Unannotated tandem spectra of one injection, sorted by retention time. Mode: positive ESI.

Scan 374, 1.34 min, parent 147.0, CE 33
mz           Int.
74.0         0.307
100.9        0.577
106.0        0.547
115.1        0.321
117.9        0.109
119.0        0.252
127.9        0.426
128.9        1.000
130.0        0.854
147.0        0.371

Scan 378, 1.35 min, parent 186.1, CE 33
mz           Int.
140.0        0.240
168.2        0.066
169.0        1.000

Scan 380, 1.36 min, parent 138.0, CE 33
mz           Int.
121.0        1.000

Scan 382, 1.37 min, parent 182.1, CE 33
mz           Int.
133.0        0.022
134.1        0.044
135.2        0.028
136.0        0.226
164.9        1.000

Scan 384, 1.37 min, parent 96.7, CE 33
mz           Int.
69.0         0.008
96.9         1.000

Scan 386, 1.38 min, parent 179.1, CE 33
mz           Int.
119.9        0.036
130.0        0.077
131.4        0.035
132.0        1.000
133.0        0.076
148.0        0.068
161.1        0.077
162.1        0.053

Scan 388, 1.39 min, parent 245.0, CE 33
mz           Int.
112.9        1.000

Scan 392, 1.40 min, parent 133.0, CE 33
mz           Int.
72.9         0.560
86.0         0.062
86.9         0.226
88.8         0.090
100.9        1.000
103.9        0.022
105.0        0.039
113.8        0.110
114.9        0.074
132.9        0.296

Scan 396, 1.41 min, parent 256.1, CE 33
mz           Int.
239.0        1.000

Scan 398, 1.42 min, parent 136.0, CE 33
mz           Int.
89.0         0.155
106.9        0.047
119.0        1.000
135.9        0.458

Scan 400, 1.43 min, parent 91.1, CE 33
mz           Int.
61.9         0.014
90.8         1.000

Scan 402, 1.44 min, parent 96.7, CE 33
mz           Int.
54.9         0.003
79.0         0.003
96.8         1.000

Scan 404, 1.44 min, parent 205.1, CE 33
mz           Int.
148.9        0.037
169.2        0.042
170.0        0.156
186.0        0.203
187.1        0.580
188.0        1.000

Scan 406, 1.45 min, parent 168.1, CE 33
mz           Int.
120.9        0.054
122.0        0.045
126.0        0.519
134.9        0.084
140.1        0.025
149.1        0.044
150.1        0.115
151.0        1.000
152.0        0.050
168.1        0.028

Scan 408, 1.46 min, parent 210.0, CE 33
mz           Int.
166.1        0.047
175.0        0.074
177.9        0.181
192.5        0.143
193.1        1.000

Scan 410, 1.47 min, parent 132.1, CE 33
mz           Int.
85.9         1.000
131.9        0.048

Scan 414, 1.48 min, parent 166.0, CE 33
mz           Int.
132.9        0.079
134.0        0.027
148.8        1.000

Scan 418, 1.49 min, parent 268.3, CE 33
mz           Int.
88.9         0.040
135.9        1.000
137.0        0.044
250.5        0.040

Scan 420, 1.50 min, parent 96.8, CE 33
mz           Int.
68.9         0.008
95.1         0.007
96.9         1.000

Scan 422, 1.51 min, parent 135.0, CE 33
mz           Int.
89.0         1.000
135.0        0.060

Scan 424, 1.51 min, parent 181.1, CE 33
mz           Int.
131.9        0.039
132.9        0.624
134.0        1.000
135.0        0.224
136.0        0.022
148.8        0.085
160.9        0.025
161.9        0.058
162.9        0.232
164.1        0.029

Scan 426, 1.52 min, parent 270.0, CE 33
mz           Int.
89.1         0.025
135.0        1.000

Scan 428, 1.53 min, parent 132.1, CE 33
mz           Int.
85.8         1.000
132.0        0.039

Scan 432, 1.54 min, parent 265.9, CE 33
mz           Int.
161.0        0.074
176.1        0.497
190.0        0.480
220.2        0.154
233.4        0.108
234.0        1.000
247.2        0.079
248.3        0.092
251.0        0.121
252.0        0.125

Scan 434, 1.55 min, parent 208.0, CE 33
mz           Int.
133.0        0.061
134.2        0.098
134.9        1.000
149.0        0.099
162.0        0.044
174.9        0.104
176.0        0.122
189.0        0.203
190.5        0.181
191.1        0.193

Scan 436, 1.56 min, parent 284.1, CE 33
mz           Int.
151.9        1.000

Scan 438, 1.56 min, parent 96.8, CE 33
mz           Int.
69.0         0.006
96.9         1.000

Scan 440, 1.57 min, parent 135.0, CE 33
mz           Int.
89.0         1.000
135.0        0.067

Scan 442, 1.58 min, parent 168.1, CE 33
mz           Int.
151.0        1.000

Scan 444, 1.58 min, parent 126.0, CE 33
mz           Int.
108.9        1.000
126.0        0.102

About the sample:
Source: Nicotiana tabacum
Run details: strain: White Burley; material: leaf; method: LC-MS positive ion mode, Thermo LTQ
Dataset: M-CMV infected Nicotiana tabacum
